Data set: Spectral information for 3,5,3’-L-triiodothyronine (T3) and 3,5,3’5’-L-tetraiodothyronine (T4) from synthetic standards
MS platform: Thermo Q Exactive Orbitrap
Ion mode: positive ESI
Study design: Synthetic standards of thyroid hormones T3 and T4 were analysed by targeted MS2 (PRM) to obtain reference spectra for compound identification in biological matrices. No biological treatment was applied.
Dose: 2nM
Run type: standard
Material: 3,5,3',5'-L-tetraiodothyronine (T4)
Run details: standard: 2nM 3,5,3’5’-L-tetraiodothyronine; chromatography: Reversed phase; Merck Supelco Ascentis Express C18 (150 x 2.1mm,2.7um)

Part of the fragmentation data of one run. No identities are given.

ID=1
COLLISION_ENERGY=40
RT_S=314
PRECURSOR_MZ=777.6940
mass/charge, Rel. Int. [%]
61.743, 73
74.771, 64
91.645, 98
109.521, 72
122.182, 68
165.954, 81
206.490, 80
219.801, 73
226.461, 76
730.180, 100

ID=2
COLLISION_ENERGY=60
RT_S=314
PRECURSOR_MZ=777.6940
mass/charge, Rel. Int. [%]
74.029, 80
152.974, 84
517.879, 86
702.073, 100

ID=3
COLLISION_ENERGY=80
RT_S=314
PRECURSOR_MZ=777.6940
mass/charge, Rel. Int. [%]
74.935, 86
163.863, 81
171.865, 92
270.805, 96
369.249, 98
578.266, 100
611.915, 92

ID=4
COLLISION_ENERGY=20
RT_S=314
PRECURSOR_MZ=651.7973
mass/charge, Rel. Int. [%]
180.018, 74
240.830, 77
474.780, 100

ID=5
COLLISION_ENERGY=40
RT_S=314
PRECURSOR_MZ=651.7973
mass/charge, Rel. Int. [%]
55.004, 72
63.981, 79
229.177, 76
334.006, 88
402.269, 79
553.090, 98
594.120, 100

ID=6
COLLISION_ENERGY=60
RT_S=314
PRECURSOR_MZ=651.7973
mass/charge, Rel. Int. [%]
60.157, 72
68.134, 83
91.645, 100
127.410, 72
204.603, 82
264.805, 85
280.065, 79

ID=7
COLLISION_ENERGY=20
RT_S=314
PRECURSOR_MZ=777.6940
mass/charge, Rel. Int. [%]
63.082, 75
125.995, 80
490.490, 100
561.448, 91

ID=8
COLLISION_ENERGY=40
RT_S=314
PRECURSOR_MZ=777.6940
mass/charge, Rel. Int. [%]
57.272, 47
78.704, 51
91.646, 100
133.437, 53
144.561, 53
180.889, 60
190.475, 57
546.320, 68
656.999, 64

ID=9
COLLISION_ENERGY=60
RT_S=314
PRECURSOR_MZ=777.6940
mass/charge, Rel. Int. [%]
58.939, 65
84.925, 91
157.872, 78
299.966, 79
311.320, 93
432.816, 100
435.670, 97
525.357, 93
676.443, 87

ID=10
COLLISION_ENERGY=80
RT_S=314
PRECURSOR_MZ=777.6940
mass/charge, Rel. Int. [%]
56.956, 59
59.522, 66
60.927, 63
91.645, 100
218.656, 83

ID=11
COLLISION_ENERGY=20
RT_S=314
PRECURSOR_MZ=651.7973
mass/charge, Rel. Int. [%]
83.257, 70
91.644, 100
102.135, 64
141.137, 63
149.509, 64
188.417, 64
188.434, 76
307.711, 76
308.476, 74

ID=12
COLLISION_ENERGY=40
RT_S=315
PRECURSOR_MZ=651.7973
mass/charge, Rel. Int. [%]
56.961, 68
119.915, 81
217.167, 100
497.436, 98
501.320, 87
